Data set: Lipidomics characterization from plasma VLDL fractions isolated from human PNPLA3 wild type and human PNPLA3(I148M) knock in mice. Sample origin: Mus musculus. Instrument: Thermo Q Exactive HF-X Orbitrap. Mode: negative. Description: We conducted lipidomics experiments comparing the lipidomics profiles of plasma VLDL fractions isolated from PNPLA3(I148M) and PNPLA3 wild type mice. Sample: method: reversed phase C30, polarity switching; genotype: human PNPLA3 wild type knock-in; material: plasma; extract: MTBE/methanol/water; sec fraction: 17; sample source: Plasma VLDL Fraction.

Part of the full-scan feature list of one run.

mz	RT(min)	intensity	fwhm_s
642.808	10.47	7.1e4	27
846.594	10.47	6.6e4	12
248.937	10.50	1.8e5	9
357.116	10.50	6.1e4	10
845.590	10.51	1.6e5	9
267.068	10.51	7.3e4	17
346.997	10.51	7.2e4	45
610.844	10.51	6.9e4	15
369.103	10.51	6.5e4	6
250.981	10.53	9.5e4	6
262.990	10.56	9.8e4	4
245.989	10.57	7.0e4	7
458.895	10.59	6.5e4	13
500.907	10.61	8.8e4	41
367.135	10.61	8.4e4	39
248.776	10.61	7.4e4	11
443.151	10.61	6.4e4	13
249.174	10.63	7.0e4	8
249.010	10.64	1.6e5	10
652.829	10.64	1.1e5	37
212.965	10.64	9.6e4	87
249.963	10.66	1.1e5	11
288.140	10.66	6.6e4	19
688.958	10.66	5.4e4	13
369.103	10.67	8.0e4	5
325.184	10.67	7.8e4	28
550.945	10.67	7.1e4	6
239.067	10.67	6.1e4	8
638.814	10.69	5.6e4	6
280.090	10.72	9.5e4	12
472.936	10.72	8.3e4	23
602.854	10.72	5.6e4	12
249.214	10.73	1.3e5	14
514.894	10.73	8.2e4	8
294.953	10.73	7.6e4	12
482.958	10.75	9.9e4	51
769.573	10.75	7.1e4	10
534.932	10.75	5.8e4	19
624.860	10.76	1.0e5	30
350.867	10.76	6.7e4	8
658.820	10.76	6.3e4	12
284.943	10.78	6.6e4	13
540.859	10.81	1.4e5	7
249.964	10.81	1.1e5	10
840.947	10.81	6.2e4	10
248.830	10.82	1.1e5	39
362.876	10.82	5.9e4	13
236.930	10.84	8.5e4	13
466.945	10.85	9.5e4	60
632.883	10.87	8.2e4	5
756.946	10.87	7.8e4	10
443.152	10.87	5.6e4	5
248.936	10.88	1.5e5	7
542.855	10.88	7.9e4	5
357.064	10.88	7.1e4	42
369.103	10.88	5.9e4	5
299.098	10.89	1.1e5	16
249.117	10.89	9.5e4	13
267.068	10.89	9.2e4	49
456.898	10.89	5.8e4	9
230.042	10.91	8.1e4	91
492.856	10.92	5.4e4	9
249.964	10.94	8.4e4	15
242.177	10.94	8.0e4	19
357.116	10.94	7.7e4	7
208.050	10.94	5.8e4	7
845.590	10.95	1.7e5	6
458.895	10.95	6.2e4	14
343.124	10.97	8.9e4	22
727.600	10.97	7.1e4	28
224.956	10.98	1.1e5	11
244.114	11.01	9.9e4	88
311.169	11.01	7.9e4	50
231.049	11.03	6.8e4	14
353.955	11.04	7.9e4	14
616.870	11.04	6.9e4	6
301.526	11.04	6.4e4	12
590.898	11.07	6.9e4	9
840.945	11.07	5.5e4	6
262.990	11.09	8.0e4	39
224.960	11.10	1.3e5	20
248.828	11.12	1.1e5	26
658.820	11.13	7.7e4	25
250.981	11.14	7.7e4	15
472.936	11.14	6.3e4	19
209.154	11.14	6.0e4	5
237.076	11.16	8.0e4	15
253.145	11.16	7.0e4	11
439.416	11.16	5.8e4	11
248.730	11.17	2.0e5	29
249.214	11.17	1.5e5	28
259.936	11.19	1.1e5	11
582.909	11.19	7.4e4	20
586.838	11.19	5.9e4	5
350.868	11.20	8.2e4	22
642.807	11.20	6.8e4	11
362.876	11.22	9.4e4	30
640.810	11.22	7.6e4	19
425.401	11.22	7.1e4	8
242.177	11.23	8.7e4	14
467.447	11.23	5.5e4	7
443.151	11.25	7.4e4	22
249.963	11.26	9.7e4	18
638.814	11.28	8.2e4	7
346.997	11.28	7.8e4	14
357.065	11.28	7.1e4	11
294.954	11.29	6.5e4	8
317.097	11.31	7.9e4	8
540.857	11.32	9.6e4	13
582.909	11.32	7.0e4	8
624.860	11.34	8.2e4	77
369.103	11.34	6.9e4	11
399.960	11.34	5.4e4	9
850.561	11.35	9.0e4	5
243.061	11.35	7.8e4	59
284.943	11.35	6.7e4	24
248.830	11.37	1.1e5	8
325.184	11.37	9.1e4	14
552.942	11.37	6.8e4	11
378.919	11.38	1.9e5	67
452.923	11.38	1.5e5	10
652.829	11.38	8.2e4	22
550.881	11.40	1.0e5	24
224.957	11.41	1.3e5	18
610.843	11.41	8.2e4	23
500.906	11.42	7.7e4	10
249.964	11.44	1.0e5	18
350.868	11.44	6.5e4	10
259.936	11.44	6.5e4	7
224.960	11.45	1.3e5	9
446.906	11.47	1.4e5	19
247.795	11.47	9.9e4	64
262.990	11.51	9.9e4	19
236.930	11.53	1.1e5	52
838.948	11.53	1.0e5	56
245.989	11.53	7.8e4	21
304.914	11.54	8.0e4	7
237.076	11.54	5.7e4	12
514.894	11.57	1.2e5	51
362.942	11.57	7.4e4	10
224.959	11.59	1.3e5	8
249.118	11.59	1.1e5	22
339.905	11.59	9.4e4	79
249.963	11.59	8.6e4	11
248.776	11.59	8.5e4	17
249.013	11.60	7.4e4	6
249.174	11.60	6.7e4	17
357.064	11.62	8.2e4	5
230.041	11.62	7.5e4	26
688.958	11.62	6.9e4	13
250.981	11.66	8.2e4	11
224.956	11.67	1.4e5	8
231.048	11.67	7.9e4	19
242.177	11.67	7.8e4	19
357.117	11.67	7.7e4	26
658.820	11.67	7.6e4	36
237.076	11.67	7.5e4	27
317.097	11.67	6.1e4	6
343.124	11.69	9.4e4	36
311.169	11.69	9.3e4	33
284.943	11.69	7.7e4	19
350.868	11.70	7.7e4	6
472.936	11.70	6.4e4	11
259.936	11.72	7.8e4	10
372.127	11.73	7.1e4	6
482.958	11.75	9.1e4	43
540.858	11.75	8.4e4	11
353.955	11.75	7.6e4	28
243.061	11.75	7.6e4	19
248.937	11.76	1.8e5	12
542.854	11.78	6.4e4	8
249.964	11.82	9.8e4	12
582.882	11.82	9.0e4	37
280.090	11.82	6.7e4	11
369.103	11.84	7.8e4	9
602.855	11.85	9.1e4	9
640.810	11.85	8.2e4	19
262.990	11.87	9.0e4	11
200.919	11.88	6.0e4	8
610.843	11.90	7.3e4	7
222.000	11.90	5.4e4	11
284.943	11.91	8.1e4	23
243.060	11.91	7.8e4	5
384.949	11.93	9.5e4	170
550.881	11.93	8.3e4	18
534.931	11.93	6.2e4	12
249.964	11.94	1.0e5	6
814.602	11.94	7.2e4	5
209.154	11.94	6.2e4	10
249.214	11.97	9.5e4	8
362.876	11.98	8.4e4	39
467.448	11.98	5.5e4	11
452.923	12.00	1.2e5	99
245.989	12.00	1.0e5	10
294.954	12.00	9.6e4	28
668.843	12.01	6.0e4	9
747.614	12.03	2.0e5	33
249.964	12.04	1.5e5	14
844.597	12.04	8.1e4	12
540.924	12.04	5.9e4	6
